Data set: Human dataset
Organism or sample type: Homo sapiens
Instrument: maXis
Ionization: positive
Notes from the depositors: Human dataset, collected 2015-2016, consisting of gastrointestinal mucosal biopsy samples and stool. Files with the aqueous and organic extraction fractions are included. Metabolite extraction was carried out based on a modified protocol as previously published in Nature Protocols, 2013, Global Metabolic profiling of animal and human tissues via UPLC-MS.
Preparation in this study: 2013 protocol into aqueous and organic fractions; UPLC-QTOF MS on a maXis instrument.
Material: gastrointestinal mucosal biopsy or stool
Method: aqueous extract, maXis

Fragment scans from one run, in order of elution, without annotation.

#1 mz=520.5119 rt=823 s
x = { 109.100,184.206,186.050,213.161,256.262,263.787,264.270,265.272,282.283,283.281,313.221,327.158,477.453,518.347 };
rel_int = { 6,6,7,6,7,8,100,18,13,7,6,8,6,6 };

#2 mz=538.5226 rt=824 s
x = { 252.270,264.270,265.273,282.281,283.281,318.793,336.804,363.791,381.802,408.789,426.802 };
rel_int = { 17,100,24,15,4,8,6,4,7,3,5 };

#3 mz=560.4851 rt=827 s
x = { 117.083,141.056,150.128,251.035,262.248,291.297,347.206,351.151,376.211,393.152,461.236,501.199,557.495,560.485 };
rel_int = { 7,9,8,9,11,8,8,8,9,9,7,8,8,100 };

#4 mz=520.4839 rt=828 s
x = { 252.257,253.260,256.253,264.256,265.259,282.264,283.270 };
rel_int = { 12,4,3,100,23,15,4 };

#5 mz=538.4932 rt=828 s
x = { 252.256,264.256,265.259,282.265,283.268 };
rel_int = { 11,100,19,14,3 };

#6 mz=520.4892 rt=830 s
x = { 252.257,253.261,264.258,265.261,266.265,282.268,283.270 };
rel_int = { 13,4,100,23,3,17,3 };

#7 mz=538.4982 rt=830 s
x = { 252.259,264.259,265.261,282.268,283.271 };
rel_int = { 11,100,19,15,3 };

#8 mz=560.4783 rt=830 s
x = { 114.084,133.084,163.139,221.020,246.041,308.151,330.092,361.310,381.286,420.222,468.788,519.260,558.413,560.478 };
rel_int = { 2,2,2,2,2,2,3,2,3,2,2,2,2,100 };

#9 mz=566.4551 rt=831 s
x = { 184.019,198.015,214.032,224.048,252.258,264.257,265.261,266.259,282.268,310.169,328.180,329.179,354.196,563.346 };
rel_int = { 12,10,7,8,14,100,28,6,8,9,8,6,11,10 };

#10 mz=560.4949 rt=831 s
x = { 97.063,145.096,185.149,262.251,377.758,393.163,427.208,448.148,459.245,497.398,515.469,546.531,557.450,560.497 };
rel_int = { 3,4,4,9,4,4,3,3,3,3,3,3,4,100 };

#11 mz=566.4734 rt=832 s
x = { 198.036,207.038,230.048,252.264,262.251,263.252,264.266,265.272,281.269,282.277,328.183,336.187,354.201,563.367 };
rel_int = { 11,9,9,15,31,10,100,24,17,13,11,9,15,15 };

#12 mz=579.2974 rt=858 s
x = { 109.875,142.984,159.955,255.212,271.094,311.248,358.052,409.152,573.124,576.284,576.319,577.331,577.511,579.295 };
rel_int = { 13,13,15,15,16,16,15,12,15,12,12,47,13,100 };
